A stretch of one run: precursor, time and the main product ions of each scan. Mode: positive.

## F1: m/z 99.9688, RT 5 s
Peak	mass	abundance
1	41.0398	24
2	44.0505	42
3	55.9352	183
4	58.0292	29
5	69.0327	15
6	71.9295	999
7	72.0812	21
8	72.9374	217
9	83.0834	12

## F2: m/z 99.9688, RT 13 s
Peak	mass	abundance
1	44.0503	91
2	55.0539	25
3	55.9347	301
4	56.0489	12
5	58.0294	23
6	58.9540	34
7	71.9295	999
8	72.0808	17
9	72.9373	317

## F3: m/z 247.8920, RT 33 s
Peak	mass	abundance
1	56.9665	270
2	84.9594	420
3	92.9484	258
4	113.9082	999
5	129.9010	387
6	132.8857	267
7	144.9855	384
8	157.8966	804
9	173.8780	205
10	173.8910	150
11	182.8820	380
12	187.9073	374
13	201.8830	716
14	219.8943	132

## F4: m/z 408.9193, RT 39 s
Peak	mass	abundance
1	82.9439	435
2	96.9212	999
3	97.8521	129
4	98.9170	642
5	112.8944	338
6	114.8900	178
7	222.8650	251
8	351.0119	324

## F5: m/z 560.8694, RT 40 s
Peak	mass	abundance
1	90.9728	218
2	96.9215	780
3	112.8935	999
4	114.8899	432
5	258.8164	167
6	298.7917	698
7	302.7365	171
8	308.8925	519
9	314.7802	190
10	408.7849	124
11	418.9651	140
12	443.6986	127
13	476.9424	491
14	512.9795	76

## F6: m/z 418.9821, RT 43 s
Peak	mass	abundance
1	185.9589	261
2	186.9422	135
3	191.0401	717
4	221.0696	89
5	229.9829	225
6	243.9835	130
7	269.0465	110
8	287.0385	131
9	302.9375	92
10	335.0201	115
11	337.0355	152
12	359.0403	239
13	361.0023	235
14	381.0251	999

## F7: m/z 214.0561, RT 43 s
Peak	mass	abundance
1	40.9605	552
2	64.0144	394
3	84.9613	274
4	96.9190	887
5	98.9178	297
6	103.9825	500
7	126.9703	477
8	140.9928	999
9	141.9817	395
10	146.0160	178
11	146.1296	156
12	168.1096	956
13	170.0116	593
14	195.9947	967

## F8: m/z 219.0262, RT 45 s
Peak	mass	abundance
1	86.0967	999
2	113.0139	154
3	136.9183	411
4	145.8136	111
5	146.0334	406

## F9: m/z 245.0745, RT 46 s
Peak	mass	abundance
1	90.0547	358
2	90.0739	62
3	112.0734	210
4	114.0639	259
5	125.0290	202
6	132.0620	311
7	154.0751	106
8	228.0866	25
9	245.0753	999

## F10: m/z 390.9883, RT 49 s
Peak	mass	abundance
1	86.0577	757
2	167.1136	705
3	207.0391	484
4	210.1235	815
5	211.1172	463
6	227.0120	544
7	232.1204	283
8	303.0648	956
9	309.0060	994
10	331.0477	999
11	355.0089	885
12	356.1492	538
13	373.1744	434
14	390.9841	465

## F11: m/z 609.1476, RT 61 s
Peak	mass	abundance
1	114.0517	66
2	146.0831	91
3	160.0589	350
4	177.0847	61
5	255.0625	56
6	293.0974	999
7	294.0977	177
8	317.0643	216
9	331.0403	62
10	417.9616	53
11	492.0605	54
12	510.8000	58
13	521.8826	69
14	521.9594	54

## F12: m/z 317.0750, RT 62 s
Peak	mass	abundance
1	137.1031	49
2	182.0423	117
3	183.0447	58
4	213.0437	287
5	213.0724	66
6	243.0504	64
7	246.0372	50
8	255.0540	42
9	257.0731	55
10	259.0798	156
11	263.0539	53
12	271.0502	999
13	273.0943	41
14	299.0462	211

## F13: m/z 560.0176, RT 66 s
Peak	mass	abundance
1	130.0843	81
2	169.1319	52
3	207.9882	71
4	220.9965	43
5	253.0488	43
6	280.0095	138
7	317.0544	77
8	324.0026	884
9	325.0058	86
10	367.9929	999
11	368.0736	38
12	368.9974	89
13	369.9074	63
14	469.9723	82

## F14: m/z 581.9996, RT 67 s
Peak	mass	abundance
1	192.0260	32
2	200.9297	68
3	259.9430	39
4	279.0520	30
5	292.0270	30
6	345.9806	296
7	367.9862	65
8	375.0053	39
9	389.8910	34
10	389.9716	999
11	390.9806	235
12	393.0158	65
13	452.9472	35
14	474.0094	72

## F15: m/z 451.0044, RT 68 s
Peak	mass	abundance
1	134.9978	216
2	154.9680	970
3	170.9401	303
4	177.0841	308
5	188.9882	200
6	198.9583	278
7	218.9866	230
8	236.9957	811
9	258.9792	999
10	316.9651	240
11	334.0490	600
12	353.0230	839
13	360.9424	296
14	361.9476	169

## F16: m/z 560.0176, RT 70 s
Peak	mass	abundance
1	215.0102	109
2	252.0095	180
3	257.9617	89
4	315.9665	93
5	317.0522	292
6	324.0021	912
7	324.9999	171
8	334.9745	88
9	367.9871	999
10	410.9560	119
11	411.0880	171
12	415.8988	109
13	432.4916	128
14	501.9842	203

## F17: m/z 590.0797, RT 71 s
Peak	mass	abundance
1	70.0648	318
2	222.8816	101
3	258.0288	319
4	302.0205	650
5	344.0133	364
6	346.0120	999
7	359.0333	342
8	397.9996	169
9	404.9710	397
10	441.9617	120
11	459.0028	266
12	500.9741	179
13	553.8568	223
14	571.9760	108

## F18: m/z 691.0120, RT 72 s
Peak	mass	abundance
1	201.0324	226
2	348.0687	496
3	367.9818	262
4	372.9761	204
5	440.0345	295
6	499.0383	372
7	542.9359	398
8	546.4604	485
9	586.0154	270
10	601.8903	235
11	601.9276	221
12	647.0143	999
13	663.9161	186
14	673.9534	212

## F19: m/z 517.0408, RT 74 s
Peak	mass	abundance
1	180.1041	101
2	236.0210	156
3	249.9679	248
4	251.9767	291
5	264.9858	398
6	280.0078	137
7	324.0027	952
8	324.1106	172
9	359.0402	256
10	367.9896	999
11	370.0341	213
12	403.8948	192
13	419.0186	114
14	481.9987	188

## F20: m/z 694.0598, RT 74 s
Peak	mass	abundance
1	136.0622	133
2	137.0457	315
3	317.0491	37
4	346.0122	90
5	347.0186	92
6	348.0703	999
7	349.0710	217
8	349.1054	70
9	364.0413	44
10	398.0330	83
11	442.0280	101
12	543.0017	35
13	650.0317	47
14	694.0660	137

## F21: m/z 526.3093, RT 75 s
Peak	mass	abundance
1	175.1147	97
2	204.0224	184
3	244.0246	313
4	335.0353	452
5	362.9417	121
6	365.1044	298
7	414.0143	100
8	419.4457	168
9	467.8109	86
10	481.9264	112
11	491.2722	154
12	508.2814	140
13	510.2691	127
14	526.3056	999

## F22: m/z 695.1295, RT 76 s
Peak	mass	abundance
1	97.0278	70
2	136.0600	106
3	308.0008	56
4	347.0058	129
5	348.0694	999
6	349.0127	58
7	349.0517	67
8	349.0756	57
9	350.0659	47
10	443.0336	69
11	444.0238	111
12	502.9872	68
13	577.9926	51
14	588.3569	68

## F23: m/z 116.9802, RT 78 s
Peak	mass	abundance
1	44.9917	73
2	46.9878	56
3	55.0186	33
4	55.9349	48
5	60.9870	172
6	61.0105	34
7	68.9968	42
8	70.0646	132
9	71.9292	628
10	72.9364	999
11	72.9854	60
12	75.9336	44
13	84.9369	71
14	88.9321	197

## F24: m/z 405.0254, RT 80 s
Peak	mass	abundance
1	130.0504	411
2	132.9880	999
3	158.9640	360
4	169.0339	858
5	237.0066	803
6	237.0195	572
7	270.9124	590
8	271.0320	179
9	278.8050	201
10	295.0257	338
11	297.0172	298
12	315.0334	209
13	316.0259	551
14	359.0325	693

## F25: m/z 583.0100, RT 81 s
Peak	mass	abundance
1	222.9597	106
2	238.9872	150
3	240.9580	110
4	280.9930	347
5	282.9744	233
6	308.9901	831
7	310.9682	370
8	325.9807	262
9	331.0499	253
10	334.9738	137
11	336.9487	252
12	352.9819	184
13	396.9748	157
14	414.9832	999

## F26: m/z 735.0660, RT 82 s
Peak	mass	abundance
1	251.0069	31
2	266.9995	59
3	293.0186	45
4	294.9890	23
5	337.0035	34
6	399.0084	999
7	436.9271	21
8	436.9634	34
9	479.9756	237
10	480.3101	26
11	523.9640	127
12	566.9938	34
13	567.0523	15
14	567.9573	37

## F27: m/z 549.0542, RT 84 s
Peak	mass	abundance
1	168.9772	77
2	169.0297	87
3	206.9816	200
4	212.9989	502
5	293.9873	121
6	295.0065	86
7	318.9927	113
8	337.0052	87
9	361.0222	269
10	362.9968	90
11	381.0255	999
12	382.0197	226
13	420.0186	79
14	429.9612	117

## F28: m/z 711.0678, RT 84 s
Peak	mass	abundance
1	160.1528	56
2	191.0184	74
3	255.9355	166
4	289.0036	56
5	347.0220	96
6	366.1306	154
7	375.0105	999
8	376.1830	59
9	542.7882	54
10	543.0173	275
11	582.1647	58
12	596.9684	68
13	606.8735	101
14	618.9514	126

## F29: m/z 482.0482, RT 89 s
Peak	mass	abundance
1	99.0936	237
2	137.0451	999
3	186.0441	156
4	187.0514	140
5	214.0395	255
6	230.9459	220
7	242.0022	138
8	258.0285	914
9	291.8923	179
10	302.0197	831
11	346.0085	603
12	352.0023	241
13	353.0280	166
14	383.9835	163

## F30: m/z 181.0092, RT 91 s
Peak	mass	abundance
1	42.0336	831
2	42.0613	27
3	96.0560	634
4	108.9442	509
5	117.9547	95
6	118.9154	58
7	120.9538	257
8	121.9540	164
9	122.9675	556
10	134.8931	999
11	138.0642	345
12	138.9960	599
13	139.0962	407
14	152.1003	156

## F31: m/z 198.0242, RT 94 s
Peak	mass	abundance
1	41.0375	671
2	55.9804	854
3	72.9366	875
4	95.0619	782
5	107.0504	579
6	108.0424	999
7	109.9891	727
8	110.9750	556
9	124.0777	883
10	126.0271	775
11	138.9690	701
12	152.0668	592
13	154.1205	450
14	170.9058	790

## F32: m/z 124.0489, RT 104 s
Peak	mass	abundance
1	41.0321	27
2	42.0359	22
3	51.0157	41
4	52.0178	14
5	55.0108	17
6	66.0335	24
7	67.0465	14
8	68.0488	41
9	77.0297	297
10	78.0332	999
11	95.0398	149
12	96.0429	459

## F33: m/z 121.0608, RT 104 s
Peak	mass	abundance
1	51.0159	39
2	52.0107	21
3	60.9783	47
4	65.0304	77
5	66.0354	22
6	67.0211	71
7	77.0298	999
8	78.0366	25
9	91.0451	272
10	92.0479	19
11	93.0234	30
12	93.0605	115
13	94.0309	226
14	103.0445	346

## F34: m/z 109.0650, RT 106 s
Peak	mass	abundance
1	41.0296	203
2	55.0086	37
3	65.0275	373
4	66.0357	101
5	69.0230	56
6	77.0272	83
7	78.0310	30
8	79.0058	27
9	79.0421	144
10	81.0582	90
11	91.0421	421
12	93.0199	102
13	94.0288	999
14	107.0366	161

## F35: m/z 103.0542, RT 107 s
Peak	mass	abundance
1	51.0136	127
2	59.9907	14
3	72.9248	11
4	77.0271	999

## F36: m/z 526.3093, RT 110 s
Peak	mass	abundance
1	60.0509	202
2	123.0352	62
3	136.0655	102
4	175.1085	110
5	182.0729	110
6	239.1018	150
7	258.0230	176
8	302.0105	999
9	346.0011	483
10	456.0856	77
11	482.2714	119
12	483.0561	110
13	497.9944	176
14	508.2943	161

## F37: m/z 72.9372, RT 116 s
Peak	mass	abundance
1	42.0333	121
2	43.0173	130
3	43.0363	96
4	44.0498	114
5	45.0337	119
6	55.0549	845
7	55.9345	606
8	55.9578	88
9	56.0493	279
10	56.0568	155
11	57.0344	70
12	57.0585	365
13	58.0415	197
14	72.9370	999

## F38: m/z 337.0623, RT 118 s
Peak	mass	abundance
1	143.0022	218
2	144.0100	238
3	155.0148	231
4	158.9976	228
5	162.0197	467
6	204.0212	380
7	210.0376	238
8	221.0526	305
9	232.9307	216
10	278.0267	278
11	279.0514	359
12	290.9872	249
13	319.0588	222
14	337.0633	999

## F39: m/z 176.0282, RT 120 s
Peak	mass	abundance
1	71.0684	999
2	71.1003	73
3	84.9360	898
4	84.9770	28
5	96.0462	170
6	98.9820	870
7	99.0147	50
8	134.8919	630
9	143.8516	132

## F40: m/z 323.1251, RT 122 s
Peak	mass	abundance
1	67.0526	139
2	86.0965	406
3	91.0529	140
4	98.9833	225
5	165.9560	179
6	180.9778	184
7	218.9813	264
8	222.9528	361
9	236.0133	160
10	256.0341	102
11	264.9855	223
12	280.0223	115
13	285.1606	105
14	323.1277	999

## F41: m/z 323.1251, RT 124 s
Peak	mass	abundance
1	86.0951	220
2	179.9572	365
3	180.9768	576
4	203.0218	404
5	207.9894	999
6	210.0393	585
7	220.9958	315
8	221.0444	304
9	236.9701	209
10	243.0355	360
11	264.9409	490
12	266.7596	197
13	313.9372	334
14	323.1247	579

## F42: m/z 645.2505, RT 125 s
Peak	mass	abundance
1	176.0643	240
2	331.6797	357
3	339.0921	165
4	414.5013	148
5	427.0638	185
6	469.9101	216
7	492.1744	999
8	514.0538	246
9	514.0992	158
10	514.1392	201
11	514.2013	130
12	515.0518	694
13	602.1182	206
14	645.2482	932

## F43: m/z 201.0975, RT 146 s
Peak	mass	abundance
1	60.0548	367
2	69.9963	263
3	70.0648	999
4	71.0509	186
5	96.9218	207
6	99.0421	342
7	99.9484	282
8	114.0537	780
9	130.0959	300
10	142.0471	278
11	152.8638	243
12	155.0048	257
13	165.9526	234
14	168.8703	225

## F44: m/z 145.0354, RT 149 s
Peak	mass	abundance
1	41.0391	111
2	44.9797	539
3	55.0544	36
4	58.9953	292
5	65.0391	27
6	73.0108	999
7	86.9895	37
8	99.0253	27

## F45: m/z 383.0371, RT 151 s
Peak	mass	abundance
1	133.1008	50
2	150.0522	59
3	182.9389	32
4	221.9843	115
5	236.0017	39
6	253.9584	74
7	268.9223	999
8	279.9895	170
9	280.9869	47
10	281.0085	26
11	295.9597	31
12	325.9788	223
13	326.3710	27
14	347.0057	28

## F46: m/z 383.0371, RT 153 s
Peak	mass	abundance
1	115.9602	572
2	132.0652	340
3	149.1284	401
4	219.2065	480
5	221.9856	668
6	224.9950	661
7	251.9824	574
8	258.0389	469
9	268.9206	544
10	279.9981	482
11	320.0362	329
12	325.9778	999
13	339.1242	377
14	366.0408	456

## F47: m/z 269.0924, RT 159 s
Peak	mass	abundance
1	119.0473	145
2	132.9000	66
3	136.0749	99
4	137.0449	999
5	139.1208	124
6	156.0767	145
7	166.9765	40
8	181.9157	53
9	192.9681	41
10	194.8816	242
11	209.8660	52
12	218.9799	87
13	222.9182	73
14	245.0085	145

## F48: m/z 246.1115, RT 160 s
Peak	mass	abundance
1	52.9472	391
2	84.0433	999
3	109.9690	353
4	137.9742	433
5	153.9671	492
6	156.8640	599
7	168.9837	260
8	172.0578	530
9	172.8615	408
10	196.0702	669
11	200.8875	425
12	202.8723	772
13	226.1403	639
14	229.1488	349

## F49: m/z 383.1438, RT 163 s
Peak	mass	abundance
1	138.0528	199
2	140.0830	414
3	175.0875	293
4	200.0562	176
5	206.0753	224
6	217.0968	290
7	221.0909	476
8	250.8850	192
9	269.1069	194
10	281.1545	186
11	294.9942	245
12	311.0987	207
13	347.1252	280
14	383.1422	999

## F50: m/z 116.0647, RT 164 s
Peak	mass	abundance
1	43.0408	54
2	55.0559	95
3	55.9348	999
4	58.0645	44
5	58.9947	385
6	59.9900	47
7	70.0647	381
8	71.9295	230
9	72.9369	128
10	73.9308	57
11	74.9314	70
12	82.0664	66
13	86.9884	53
14	99.0255	137

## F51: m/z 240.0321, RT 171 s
Peak	mass	abundance
1	79.9903	346
2	84.0420	145
3	129.1017	53
4	160.0739	999
5	160.1270	18
6	165.0803	249
7	176.1171	340
8	180.9226	37
9	198.9341	143
10	221.0077	435
11	223.0585	116

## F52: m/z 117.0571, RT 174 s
Peak	mass	abundance
1	44.9922	224
2	55.9346	66
3	60.9866	169
4	67.9341	25
5	71.9297	999
6	72.9373	813
7	72.9868	160
8	84.9375	27
9	88.9077	47
10	88.9323	360
11	88.9808	43
12	90.0469	57
13	115.0561	16
14	117.0558	50

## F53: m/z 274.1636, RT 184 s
Peak	mass	abundance
1	60.0782	235
2	85.0236	999
3	85.0609	293
4	98.9694	240
5	99.0498	465
6	113.0543	866
7	151.0449	372
8	157.0405	468
9	158.0172	345
10	166.8688	412
11	170.0708	157
12	180.0529	483
13	200.9565	229
14	237.9396	228

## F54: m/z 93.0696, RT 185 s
Peak	mass	abundance
1	41.0366	13
2	51.0206	309
3	65.0356	51
4	66.0438	23
5	77.0356	999
6	78.0433	33
7	91.0509	236
8	93.0657	51

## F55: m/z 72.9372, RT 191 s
Peak	mass	abundance
1	41.0133	29
2	41.0390	17
3	43.0183	31
4	44.0496	20
5	44.9799	72
6	44.9943	58
7	55.0548	129
8	55.9345	734
9	56.0483	39
10	56.3276	20
11	56.3353	13
12	57.0577	145
13	57.9877	18
14	72.9369	999

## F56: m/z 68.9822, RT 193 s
Peak	mass	abundance
1	40.4932	269
2	41.0021	58
3	42.0344	999
4	42.0583	48
5	42.1185	50
6	54.0340	328
7	55.9804	415
8	68.9843	11

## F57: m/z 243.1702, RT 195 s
Peak	mass	abundance
1	57.0530	200
2	85.9796	284
3	86.0942	161
4	86.9530	307
5	102.0543	359
6	112.8957	152
7	125.0575	401
8	139.9577	87
9	170.9493	403
10	171.0180	258
11	171.0457	139
12	184.0262	79
13	197.1570	346
14	243.1715	999

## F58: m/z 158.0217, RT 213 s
Peak	mass	abundance
1	57.9348	86
2	63.0018	52
3	70.0661	165
4	72.9871	999
5	84.9386	32
6	88.9813	143
7	97.9377	34
8	112.0219	63
9	112.1129	49
10	113.0303	224
11	116.0682	71
12	116.9756	221
13	122.9509	33
14	158.0248	128

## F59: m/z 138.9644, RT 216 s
Peak	mass	abundance
1	52.9474	172
2	55.9822	205
3	56.0514	71
4	56.9429	121
5	58.9597	96
6	78.9326	31
7	79.0563	208
8	81.9368	201
9	82.9369	367
10	82.9556	90
11	83.0485	150
12	88.9982	122
13	120.9532	999
14	121.9646	31

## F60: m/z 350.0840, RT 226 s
Peak	mass	abundance
1	44.0506	435
2	86.0919	531
3	116.0676	657
4	136.0608	592
5	175.9755	596
6	200.0427	368
7	206.0451	286
8	208.8401	326
9	229.0027	362
10	242.1132	408
11	287.0558	305
12	291.2014	349
13	302.7924	659
14	314.9669	999

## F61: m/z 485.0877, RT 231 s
Peak	mass	abundance
1	150.9279	23
2	181.0842	22
3	222.9377	33
4	243.0159	36
5	280.9988	203
6	281.1040	27
7	283.0117	204
8	284.0139	35
9	299.0076	57
10	354.0179	67
11	355.0179	55
12	382.1661	18
13	468.0623	25
14	485.0869	999

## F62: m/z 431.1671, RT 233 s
Peak	mass	abundance
1	132.0798	999
2	159.0888	321
3	175.1136	317
4	224.9477	368
5	227.0767	687
6	228.0645	628
7	244.1049	424
8	284.9266	401
9	335.0952	586
10	350.9575	408
11	351.0887	388
12	355.1210	502
13	398.1068	299
14	413.7996	374

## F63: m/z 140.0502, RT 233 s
Peak	mass	abundance
1	51.9399	243
2	52.9990	271
3	54.9465	999
4	68.0493	159
5	68.9434	186
6	69.0331	171
7	69.0421	89
8	83.9294	827
9	96.0791	752
10	98.9330	150
11	98.9616	120
12	102.0897	47
13	113.0376	158
14	140.0501	271

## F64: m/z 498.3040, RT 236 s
Peak	mass	abundance
1	106.0480	947
2	147.0746	889
3	158.9628	305
4	160.0627	848
5	188.0237	235
6	227.1074	199
7	233.0418	456
8	249.0149	813
9	295.1844	910
10	298.1450	338
11	316.9710	538
12	325.1350	999
13	362.8884	352
14	369.9114	398

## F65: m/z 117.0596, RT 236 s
Peak	mass	abundance
1	44.9925	206
2	55.9351	54
3	56.9433	41
4	60.9867	144
5	67.9345	21
6	71.9297	999
7	72.9373	659
8	72.9869	132
9	84.9366	34
10	88.9323	267
11	89.0390	34
12	90.0461	63
13	115.0543	23
14	117.0583	118

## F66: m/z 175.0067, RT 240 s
Peak	mass	abundance
1	51.9394	101
2	60.9872	211
3	70.0654	999
4	87.0531	109
5	98.9829	109
6	100.9905	92
7	108.9527	217
8	114.9121	91
9	114.9466	215
10	116.0728	227
11	129.8929	130
12	130.1005	116
13	143.9234	125
14	156.9708	140

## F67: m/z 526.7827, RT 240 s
Peak	mass	abundance
1	110.0716	86
2	166.0606	75
3	197.1030	156
4	208.0718	171
5	225.0981	999
6	226.1013	89
7	296.1349	416
8	409.2195	86
9	483.2672	130
10	500.2589	88
11	500.7597	71
12	516.2876	108
13	518.2739	70
14	526.7833	639

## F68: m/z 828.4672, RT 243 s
Peak	mass	abundance
1	193.0821	113
2	466.0920	142
3	721.2936	64
4	726.6018	200
5	726.6859	15
6	735.6168	116
7	761.0559	98
8	764.8607	71
9	820.5270	15
10	826.7678	32
11	828.4674	999

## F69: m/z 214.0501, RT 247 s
Peak	mass	abundance
1	54.0348	884
2	68.0568	579
3	71.0683	81
4	84.9365	999
5	84.9723	68
6	98.0925	425
7	116.0657	170
8	140.1059	91
9	185.8580	166

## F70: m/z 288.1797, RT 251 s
Peak	mass	abundance
1	67.0540	524
2	85.0637	846
3	130.0849	342
4	145.0472	413
5	147.0647	402
6	165.8733	934
7	170.8657	392
8	202.8713	372
9	214.0597	999
10	231.0881	490
11	238.1711	803
12	238.9430	514
13	270.8914	450
14	288.1760	298

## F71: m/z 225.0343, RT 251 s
Peak	mass	abundance
1	70.0661	515
2	79.0496	631
3	108.0567	749
4	109.9740	525
5	119.8774	626
6	124.9047	286
7	144.9913	999
8	147.0450	801
9	148.8919	255
10	151.8643	204
11	152.0791	238
12	157.0100	507
13	188.9643	821
14	206.9021	209

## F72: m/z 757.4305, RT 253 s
Peak	mass	abundance
1	111.0483	265
2	129.8670	115
3	168.9926	206
4	356.9765	159
5	382.7823	147
6	429.0761	295
7	623.9303	119
8	666.1738	54
9	668.1601	338
10	668.1911	117
11	669.1951	999
12	703.3329	820
13	724.2254	248

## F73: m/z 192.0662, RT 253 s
Peak	mass	abundance
1	45.0342	971
2	56.9647	999
3	58.0636	622
4	58.9945	164
5	81.0312	207
6	82.0615	122
7	100.0210	473
8	105.0739	621
9	109.9736	313
10	110.0064	97
11	119.0680	416
12	129.9144	700
13	133.0625	567
14	146.0625	198

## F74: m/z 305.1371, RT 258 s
Peak	mass	abundance
1	86.0949	588
2	114.9475	708
3	120.0801	999
4	156.0159	541
5	166.8855	600
6	169.0637	913
7	171.9218	428
8	175.0376	854
9	176.1154	487
10	177.9496	662
11	242.1496	566
12	259.0056	781
13	261.0895	646
14	287.1131	452

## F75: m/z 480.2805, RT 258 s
Peak	mass	abundance
1	126.0544	481
2	175.0335	999
3	176.0375	606
4	197.1274	337
5	216.9912	237
6	235.0241	597
7	290.9562	319
8	305.9513	430
9	368.4564	217
10	375.0191	258
11	383.2297	870
12	407.9426	196
13	424.4640	471
14	480.2821	681

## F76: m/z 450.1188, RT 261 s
Peak	mass	abundance
1	84.0437	111
2	130.0616	89
3	136.0733	999
4	139.0965	77
5	159.0911	286
6	208.9865	194
7	320.0543	84
8	321.0712	114
9	337.0398	218
10	347.6938	136
11	348.6949	79
12	361.6898	105
13	386.1328	105
14	407.2448	186

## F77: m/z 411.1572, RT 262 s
Peak	mass	abundance
1	86.0923	408
2	112.0882	453
3	116.0684	668
4	120.0794	476
5	128.0852	593
6	170.0256	999
7	181.0078	501
8	222.9968	367
9	235.0894	570
10	253.1603	414
11	273.0724	548
12	338.7651	414
13	349.0661	512
14	353.6731	422

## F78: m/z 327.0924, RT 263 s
Peak	mass	abundance
1	98.9839	848
2	103.0362	253
3	112.0884	290
4	114.0906	537
5	119.0838	453
6	135.8667	365
7	153.0396	254
8	175.0310	999
9	176.0631	334
10	198.8955	239
11	219.0308	350
12	249.1086	254
13	298.8499	226
14	327.0886	442

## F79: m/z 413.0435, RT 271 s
Peak	mass	abundance
1	118.0656	213
2	120.0670	64
3	136.0608	207
4	162.0411	153
5	189.9945	150
6	208.0069	37
7	251.9950	103
8	268.0415	203
9	269.0431	67
10	281.1014	206
11	325.0626	999
12	326.0690	132
13	357.0274	39
14	367.0042	44

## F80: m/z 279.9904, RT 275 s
Peak	mass	abundance
1	86.0978	239
2	98.9729	353
3	105.0332	999
4	107.0841	317
5	134.0585	483
6	136.0605	223
7	154.0361	179
8	158.0908	265
9	175.1169	478
10	176.9118	242
11	188.0102	673
12	188.0982	215
13	221.0158	268
14	223.1016	313

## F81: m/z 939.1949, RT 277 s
Peak	mass	abundance
1	473.0372	207
2	765.1476	533
3	787.1281	317
4	801.5259	669
5	803.1178	122
6	809.1280	999
7	809.3290	837
8	921.8665	239
9	939.2080	590

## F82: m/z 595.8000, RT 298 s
Peak	mass	abundance
1	70.0647	117
2	142.1039	30
3	166.0493	46
4	195.0860	37
5	229.1015	40
6	345.1538	32
7	349.9008	74
8	463.2641	30
9	485.2639	31
10	503.2245	32
11	547.2795	59
12	580.7816	47
13	587.2887	61
14	595.7997	999

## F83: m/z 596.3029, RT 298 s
Peak	mass	abundance
1	202.0822	76
2	254.0503	94
3	259.1049	83
4	281.0026	73
5	392.1486	61
6	407.8792	81
7	460.8233	86
8	491.2349	57
9	504.2541	87
10	511.7230	74
11	564.0424	65
12	587.3195	132
13	587.7961	87
14	596.2956	999

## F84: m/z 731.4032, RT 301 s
Peak	mass	abundance
1	285.1463	39
2	338.1247	25
3	550.0959	24
4	616.3840	20
5	622.9116	61
6	635.6926	22
7	656.8210	88
8	669.2929	22
9	682.7725	82
10	695.9231	18
11	713.7580	65
12	731.3998	999

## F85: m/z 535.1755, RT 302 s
Peak	mass	abundance
1	72.0811	78
2	111.0725	155
3	147.0769	80
4	172.9706	72
5	178.0310	180
6	281.0457	158
7	288.1429	112
8	316.1043	90
9	324.0167	113
10	415.0349	87
11	442.2842	137
12	474.1181	97
13	500.2509	83
14	535.1736	999

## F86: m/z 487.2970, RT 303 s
Peak	mass	abundance
1	120.0802	109
2	191.1769	111
3	198.0841	137
4	216.1337	63
5	226.1534	99
6	298.1537	47
7	298.1867	56
8	299.0745	48
9	300.8137	90
10	355.9377	44
11	373.8135	161
12	469.2935	43
13	471.2995	48
14	487.2961	999

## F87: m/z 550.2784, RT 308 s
Peak	mass	abundance
1	138.0679	401
2	235.1522	443
3	297.0312	452
4	403.8371	614
5	458.1975	677
6	458.2215	511
7	463.5011	999
8	472.2238	794
9	519.7766	443
10	520.2437	764
11	526.2661	614
12	529.6069	425
13	540.7734	539
14	541.2568	533

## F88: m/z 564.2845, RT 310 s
Peak	mass	abundance
1	86.0953	849
2	136.0730	735
3	187.0684	717
4	211.1072	644
5	232.1517	409
6	234.1265	999
7	262.1177	453
8	268.1426	817
9	311.1463	436
10	340.9640	206
11	371.2249	571
12	411.2200	167
13	486.0267	593
14	492.3225	651

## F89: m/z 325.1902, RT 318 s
Peak	mass	abundance
1	96.9391	204
2	107.0504	168
3	117.0607	298
4	121.0978	229
5	181.9825	251
6	184.0759	196
7	186.0632	164
8	204.0244	207
9	213.9972	155
10	216.9942	373
11	251.7883	193
12	282.1460	183
13	307.1741	390
14	325.1887	999

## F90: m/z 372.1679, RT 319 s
Peak	mass	abundance
1	60.0558	155
2	70.0651	999
3	71.0252	58
4	87.0793	57
5	112.0860	141
6	120.0798	140
7	157.1087	82
8	195.1145	141
9	245.1312	54
10	254.1597	96
11	291.1126	76
12	334.1589	54
13	345.0951	64
14	357.1656	61

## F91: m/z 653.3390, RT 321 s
Peak	mass	abundance
1	129.1026	109
2	214.0814	57
3	215.0040	25
4	244.0889	31
5	324.1946	91
6	423.2287	59
7	483.0135	58
8	543.8660	73
9	552.4893	36
10	560.7672	145
11	608.7402	76
12	623.3320	54
13	635.6728	23
14	653.3358	999

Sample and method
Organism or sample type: Homo sapiens
Acquired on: 6545 Q-TOF LC/MS
Run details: method: reversed-phase LC; dose: 5 uL injection
Project: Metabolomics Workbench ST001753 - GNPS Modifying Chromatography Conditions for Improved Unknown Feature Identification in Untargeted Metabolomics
